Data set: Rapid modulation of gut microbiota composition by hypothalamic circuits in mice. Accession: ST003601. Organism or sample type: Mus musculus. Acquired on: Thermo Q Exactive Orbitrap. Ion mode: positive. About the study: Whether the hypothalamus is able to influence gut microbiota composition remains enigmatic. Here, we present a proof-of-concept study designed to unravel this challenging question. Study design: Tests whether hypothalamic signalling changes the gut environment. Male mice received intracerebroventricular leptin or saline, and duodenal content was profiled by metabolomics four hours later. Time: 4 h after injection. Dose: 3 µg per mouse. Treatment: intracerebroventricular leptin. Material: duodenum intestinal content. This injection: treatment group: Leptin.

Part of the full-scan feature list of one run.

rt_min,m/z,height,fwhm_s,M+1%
13.84,219.1288,8.0e4,16,-
13.84,228.1338,3.8e4,32,-
13.84,234.9563,3.7e4,19,-
13.89,72.0809,1.0e6,58,-
13.89,132.0656,9.0e5,35,-
13.89,150.0760,7.5e5,13,-
13.89,94.0621,5.7e5,26,-
13.89,70.0652,4.6e5,48,-
13.89,114.0716,3.4e5,160,-
13.89,114.0339,2.6e5,90,-
13.89,132.1069,2.2e5,48,-
13.89,118.0904,9.9e4,35,-
13.89,204.0867,9.3e4,141,-
13.89,171.1127,5.6e4,48,-
13.89,388.3050,4.8e4,138,-
13.89,134.1086,4.8e4,70,-
13.89,484.3237,4.5e4,22,-
13.89,92.1102,3.9e4,32,-
13.94,193.0819,1.1e6,13,-
13.94,234.1082,8.3e5,13,-
13.94,560.3190,2.2e5,19,43
13.94,294.1292,7.9e4,22,-
13.94,411.2343,6.9e4,29,-
13.94,183.9886,6.3e4,48,-
13.94,501.3388,5.7e4,13,-
13.94,345.2490,5.4e4,19,-
14.00,303.1448,6.7e5,13,-
14.00,245.1858,5.5e5,13,-
14.00,387.2710,3.4e5,16,-
14.00,160.1332,6.2e4,218,-
14.05,425.2503,3.4e5,16,-
14.05,168.0926,4.9e4,19,-
14.05,137.0509,4.6e4,67,-
14.05,183.1129,4.1e4,16,-
14.05,181.0970,3.6e4,22,-
14.10,359.2648,5.1e5,32,-
14.10,334.6625,3.0e5,13,-
14.10,90.0521,1.8e5,16,-
14.10,391.2366,1.5e5,19,-
14.10,133.0990,9.7e4,61,-
14.10,162.0583,7.6e4,118,-
14.10,462.2739,6.9e4,19,-
14.10,158.9640,5.9e4,41,-
14.10,146.1652,5.9e4,77,-
14.10,223.9883,5.4e4,48,-
14.10,90.0513,5.0e4,29,-
14.10,166.0725,4.2e4,90,-
14.10,172.0966,4.0e4,26,-
14.10,156.1018,3.7e4,25,-
14.10,210.1123,3.5e4,22,-
14.16,227.1249,1.3e6,61,8
14.16,79.9897,8.3e5,35,-
14.16,220.0927,2.8e5,13,-
14.16,456.2927,1.9e5,19,-
14.16,460.3128,1.8e5,19,-
14.16,114.0555,1.5e5,51,-
14.16,363.2054,1.4e5,13,-
14.16,142.1226,1.3e5,774,-
14.16,148.9934,1.2e5,48,-
14.16,75.0571,1.1e5,45,-
14.16,90.9766,1.1e5,51,-
14.16,142.0263,1.1e5,64,-
14.16,416.2863,7.1e4,42,-
14.16,441.2451,6.7e4,29,-
14.16,179.1179,5.7e4,64,-
14.16,80.9480,5.7e4,38,-
14.16,185.0920,5.6e4,58,-
14.16,122.0682,5.3e4,26,-
14.16,176.1070,5.0e4,64,-
14.16,115.0502,5.0e4,144,-
14.16,212.1028,4.9e4,32,-
14.16,137.1072,4.6e4,32,-
14.16,181.0719,4.3e4,54,-
14.16,97.0634,4.0e4,164,-
14.16,158.0923,3.7e4,51,-
14.16,175.9543,3.5e4,22,-
14.16,219.1339,3.2e4,16,-
14.21,115.0632,1.2e6,205,7
14.21,79.0291,5.9e5,421,-
14.21,231.1701,1.7e5,19,-
14.21,116.1069,1.3e5,86,-
14.21,486.3030,1.1e5,19,-
14.21,417.2454,7.6e4,19,-
14.21,209.9460,7.0e4,48,-
14.21,134.0446,6.9e4,58,-
14.21,404.1922,4.9e4,19,-
14.21,139.9879,4.2e4,48,-
14.21,158.0811,4.0e4,32,-
14.21,93.0651,3.7e4,48,-
14.21,532.2688,3.7e4,26,-
14.21,78.0460,3.2e4,22,-
14.26,301.1866,3.8e5,16,-
14.26,107.9669,2.4e5,45,-
14.26,460.2668,9.7e4,13,-
14.26,467.2608,6.5e4,16,-
14.26,442.2767,5.9e4,26,-
14.26,406.2944,4.1e4,42,-
14.26,168.0654,4.1e4,38,-
14.31,370.2082,1.6e5,26,-
14.31,474.3031,1.5e5,16,-
14.31,100.0505,3.7e4,19,-
14.37,342.1557,5.7e5,16,17
14.37,533.3287,2.3e5,13,-
14.37,373.2555,1.7e5,13,-
14.37,114.0912,1.4e5,51,-
14.37,360.2681,9.4e4,29,-
14.37,118.0905,7.6e4,54,-
14.37,142.9385,6.4e4,22,-
14.37,274.2121,5.4e4,22,-
14.37,476.3060,4.4e4,29,-
14.42,269.1605,1.0e6,13,-
14.42,340.1976,7.6e5,13,-
14.42,354.2133,3.3e5,13,-
14.42,427.2603,7.9e4,13,-
14.42,446.2968,6.7e4,19,-
14.42,126.0914,5.1e4,546,-
14.48,114.0625,5.7e5,32,-
14.48,359.2398,2.9e5,13,-
14.48,225.1232,7.8e4,19,-
14.48,167.0819,5.6e4,151,-
14.48,127.0614,5.2e4,128,-
14.48,787.6013,4.2e4,35,-
14.48,132.1130,4.1e4,64,-
14.53,74.0601,1.2e6,13,-
14.53,60.0811,2.8e5,70,-
14.53,114.0998,2.0e5,22,-
14.53,356.1927,1.4e5,16,-
14.53,326.1819,1.3e5,19,-
14.53,112.0758,7.0e4,144,-
14.53,274.0423,5.9e4,29,-
14.53,202.1549,5.4e4,491,-
14.53,300.2893,4.7e4,177,-
14.53,150.0913,4.6e4,48,-
14.58,114.0695,7.3e5,90,-
14.58,184.1416,4.7e5,10,-
14.58,114.0987,2.3e5,112,-
14.58,302.5656,1.5e5,19,-
14.58,184.0914,1.3e5,16,-
14.58,110.0201,1.2e5,125,-
14.58,80.9728,7.9e4,13,-
14.58,269.1072,7.3e4,26,-
14.58,123.0995,7.0e4,45,-
14.58,204.1230,6.7e4,23,-
14.58,218.1497,6.3e4,67,-
14.58,256.1752,6.0e4,212,-
14.58,83.0663,5.3e4,58,-
14.58,87.0553,5.0e4,61,-
14.58,164.1070,3.9e4,29,-
14.58,105.0449,3.5e4,22,-
14.64,297.1318,1.2e6,22,11
14.64,389.1208,1.2e6,22,10
14.64,222.0290,8.5e5,19,-
14.64,185.0707,8.2e5,19,-
14.64,124.9998,7.7e5,16,-
14.64,166.0263,2.8e5,13,-
14.64,572.1875,2.7e5,16,-
14.64,394.0986,2.1e5,13,-
14.64,469.6631,1.9e5,16,-
14.64,561.1966,1.6e5,16,40
14.64,91.7833,1.4e5,13,-
14.64,140.0107,1.4e5,10,-
14.64,485.6323,1.2e5,13,-
14.64,286.5968,9.8e4,16,-
14.64,480.6540,9.7e4,16,-
14.64,786.5990,8.5e4,106,-
14.64,770.8464,8.0e4,16,-
14.64,96.0574,7.0e4,250,-
14.64,101.0709,7.0e4,38,-
14.64,138.0429,6.6e4,511,-
14.64,183.0845,6.3e4,77,-
14.64,405.0935,6.2e4,13,-
14.64,224.0272,5.7e4,16,-
14.64,182.0924,5.5e4,93,-
14.64,159.1239,5.4e4,35,-
14.64,174.1277,4.9e4,74,-
14.64,189.1021,4.5e4,90,-
14.64,114.0853,3.4e4,45,-
14.69,67.0418,4.8e5,74,-
14.69,83.0404,2.0e5,58,-
14.69,278.1603,1.7e5,16,-
14.69,127.0325,1.3e5,180,-
14.69,474.2667,1.2e5,13,-
14.69,441.1758,1.0e5,16,-
14.69,252.1440,4.1e4,48,-
14.69,83.0489,3.9e4,32,-
14.74,214.6468,2.1e5,16,-
14.74,505.2528,7.6e4,16,-
14.74,92.0368,5.4e4,144,-
14.74,171.1126,4.5e4,29,-
14.74,396.3103,4.2e4,128,-
14.80,269.1605,1.7e6,13,13
14.80,428.2864,3.9e5,16,-
14.80,383.2036,1.6e5,10,-
14.80,458.2968,9.7e4,19,-
14.80,352.1973,5.7e4,32,-
14.85,114.0621,6.7e5,42,-
14.85,198.1235,3.6e5,13,-
14.85,115.0724,8.4e4,55,-
14.85,438.2107,8.3e4,13,-
14.85,110.0711,4.4e4,29,-
14.90,322.1870,1.6e6,16,17
14.90,331.2335,6.0e5,16,-
14.90,356.1924,5.5e5,13,-
14.90,300.6820,2.5e5,10,-
14.90,385.2555,1.3e5,42,-
14.90,373.2554,1.1e5,13,-
14.90,106.0526,8.8e4,164,-
14.90,89.0791,4.0e4,42,-
14.90,142.0974,3.8e4,77,-
14.96,374.2393,6.5e5,13,-
14.96,365.2180,4.4e5,13,-
14.96,395.2285,3.5e5,16,-
14.96,359.2396,2.7e5,16,-
14.96,634.3224,1.8e5,19,32
15.01,457.2402,2.3e5,13,-
15.01,466.2655,1.5e5,13,-
15.01,121.0840,1.5e5,19,-
15.01,132.0971,1.2e5,22,-
15.01,81.0423,1.2e5,45,-
15.01,171.0764,9.1e4,119,-
15.01,142.0612,9.0e4,250,-
15.01,114.1275,7.1e4,29,-
15.01,103.0543,5.8e4,32,-
15.01,123.0994,5.1e4,35,-
15.01,168.0654,3.2e4,35,-
15.06,104.0706,1.5e6,48,-
15.06,262.0504,5.2e5,13,-
15.06,160.0968,3.8e5,87,-
15.06,157.0607,3.8e5,38,-
15.06,304.0223,3.5e5,19,-
15.06,169.0607,2.9e5,148,-
15.06,133.0277,1.8e5,13,-
15.06,137.9832,1.7e5,13,-
15.06,252.9768,1.6e5,13,-
15.06,194.0482,1.5e5,29,-
15.06,317.6647,1.0e5,16,-
15.06,345.2240,1.0e5,26,-
15.06,176.1030,6.8e4,74,-
15.06,234.9468,5.7e4,19,-
15.06,219.1339,4.8e4,32,-
15.06,170.0811,4.4e4,39,-
15.12,322.2120,1.1e5,16,-
15.12,432.2807,8.4e4,96,-
15.12,257.9322,7.9e4,13,-
15.17,294.1808,1.0e6,13,16
15.17,197.1032,3.9e5,16,-
15.17,389.2500,2.1e5,13,-
15.17,389.2349,9.6e4,29,-
15.17,186.1361,9.0e4,13,-
15.17,138.0549,3.8e4,42,-
15.22,74.0965,1.7e6,84,-
15.22,123.0552,1.2e6,29,-
15.22,144.9821,1.1e6,112,5
15.22,114.0629,5.1e5,26,-
15.22,67.0418,4.2e5,84,-
15.22,345.2492,3.2e5,13,-
15.22,227.1137,3.1e5,32,-
15.22,317.2179,2.4e5,13,-
15.22,361.2441,2.0e5,16,-
15.22,142.9385,1.8e5,29,-
15.22,128.0818,1.8e5,350,-
15.22,110.0600,1.2e5,93,-
15.22,357.2492,9.5e4,35,-
15.22,472.2877,9.3e4,13,-
15.22,183.9651,9.2e4,48,-
15.22,173.1284,7.2e4,19,-
15.22,326.0042,7.0e4,29,-
15.22,164.9205,5.5e4,45,-
15.22,92.1102,5.5e4,16,-
15.22,271.0744,4.9e4,39,-
15.22,93.0651,4.4e4,39,-
15.22,156.0654,4.4e4,42,-
15.22,164.1070,4.4e4,90,-
15.22,239.1487,4.3e4,35,-
15.22,212.1028,4.0e4,58,-
15.22,147.0845,3.9e4,26,-
15.22,168.1130,3.6e4,29,-
15.22,113.1073,3.2e4,39,-
15.28,326.1818,4.6e5,16,-
15.28,397.2187,9.9e4,16,-
15.28,121.0835,9.9e4,45,-
15.28,115.0726,7.0e4,23,-
15.28,425.3368,6.9e4,148,-
15.28,291.0325,5.5e4,32,-
15.28,138.0662,3.6e4,35,-
15.28,83.0500,3.3e4,16,-
15.33,240.1704,5.3e5,16,-
15.33,188.1392,1.6e5,55,-
15.33,81.0644,5.4e4,276,-
15.33,294.2268,3.4e4,32,-
15.39,319.1397,1.5e6,16,15
15.44,189.1346,2.1e5,13,-
15.44,375.2345,1.9e5,13,-
15.44,432.2270,9.1e4,13,-
15.44,142.9480,7.0e4,42,-
15.44,200.1029,5.6e4,58,-
15.44,63.0636,3.9e4,29,-
15.44,400.3206,3.7e4,45,-
15.49,115.0632,8.7e5,219,-
15.49,79.9898,7.2e5,42,-
15.49,389.2497,2.3e5,16,-
15.49,359.2395,2.0e5,23,-
15.49,416.2613,1.5e5,13,-
15.49,116.1068,1.3e5,29,-
15.49,402.2704,5.7e4,64,-
15.49,114.0772,5.7e4,51,-
15.49,158.9640,4.4e4,39,-
15.49,149.0710,4.3e4,26,-
15.49,154.0974,4.3e4,67,-
15.49,375.2057,4.2e4,19,-
15.49,353.2989,3.5e4,35,-
15.49,179.1178,3.5e4,32,-
15.49,330.2789,3.5e4,32,-
15.55,100.0757,1.8e6,64,-
15.55,317.2181,3.7e5,13,-
15.55,347.2285,3.0e5,13,-
15.55,361.2442,2.5e5,16,-
15.55,356.1926,1.9e5,16,-
15.55,282.1786,8.0e4,13,-
15.55,279.6858,4.1e4,13,-
15.55,95.0240,3.8e4,58,-
15.55,123.0402,3.7e4,35,-
15.60,333.1916,9.3e4,13,-
15.60,209.9460,7.3e4,55,-
15.60,159.1128,7.0e4,122,-
15.60,86.0236,4.8e4,113,-
15.60,159.1240,4.3e4,48,-
15.60,409.3136,3.9e4,32,-
15.65,123.0553,1.1e6,22,-
15.65,144.9821,1.1e6,45,-
15.65,151.0352,9.5e5,45,12
15.65,165.0509,2.8e5,48,12
15.65,442.2769,1.4e5,16,-
15.65,90.9766,9.0e4,51,-
15.65,148.9934,8.2e4,71,-
15.65,183.9886,7.6e4,125,-
15.65,123.9408,5.3e4,51,-
15.65,139.9879,5.2e4,96,-
15.65,506.4930,3.8e4,35,-
15.71,72.0809,8.1e5,19,13
15.71,383.2033,2.4e5,19,-
15.71,83.0398,1.7e5,61,-
15.71,192.0617,1.5e5,38,-
15.71,114.0741,1.0e5,58,-
15.71,94.0451,8.2e4,54,-
15.71,531.3131,8.0e4,19,-
15.71,152.1070,6.0e4,141,-
15.71,90.0316,5.9e4,29,-
15.71,723.8561,5.5e4,19,-
15.71,90.0777,5.3e4,71,-
15.71,444.2812,4.9e4,39,-
15.71,168.0254,4.5e4,42,-
15.71,214.1185,4.1e4,125,-
15.71,199.1077,4.1e4,35,-
15.71,176.1071,3.7e4,77,-
15.71,107.0604,3.5e4,48,-
15.76,381.2131,8.7e4,13,-
15.76,199.0012,5.6e4,144,-
15.76,515.3180,4.6e4,26,-
15.81,94.0621,1.7e6,13,-
15.81,255.1449,1.7e6,13,10
15.81,156.0720,1.1e6,16,-
15.81,70.0653,6.3e5,16,-
15.81,131.0815,5.1e5,13,-
15.81,91.0520,4.0e5,13,-
15.81,138.1157,3.5e5,13,-
15.81,152.0541,2.9e5,16,-
15.81,117.0658,2.4e5,13,-
15.81,79.0431,2.3e5,19,-
15.81,345.2240,2.2e5,13,-
15.81,119.0833,2.0e5,10,-
15.81,121.0841,1.8e5,16,-
15.81,123.0987,1.6e5,29,-
15.81,114.0999,1.5e5,32,-
15.81,77.0913,1.4e5,13,-
15.81,92.1102,1.4e5,13,-
15.81,277.1269,1.4e5,13,-
15.81,117.0677,8.5e4,26,-
15.81,172.1331,7.7e4,218,-
15.81,264.1445,7.4e4,13,-
15.81,464.2531,7.4e4,13,-
15.81,103.0542,6.6e4,26,-
15.81,110.0083,5.6e4,38,-
15.81,145.0971,4.9e4,19,-
15.81,109.0717,4.5e4,109,-
15.81,80.9479,3.9e4,45,-
15.81,72.0445,3.5e4,23,-
15.87,107.9669,2.1e5,55,-
15.87,342.1767,1.7e5,13,-
15.87,417.2704,1.3e5,13,-
15.87,414.2710,1.3e5,19,-
15.87,371.2400,6.8e4,26,-
15.92,123.0552,1.0e6,19,-
15.92,271.1524,9.8e5,13,26
15.92,541.2981,5.0e5,13,-
15.92,124.0869,2.3e5,19,-
15.92,83.0655,7.5e4,51,-
15.92,209.1388,7.0e4,19,-
15.92,199.9752,5.1e4,51,-
15.92,152.0387,4.8e4,42,-
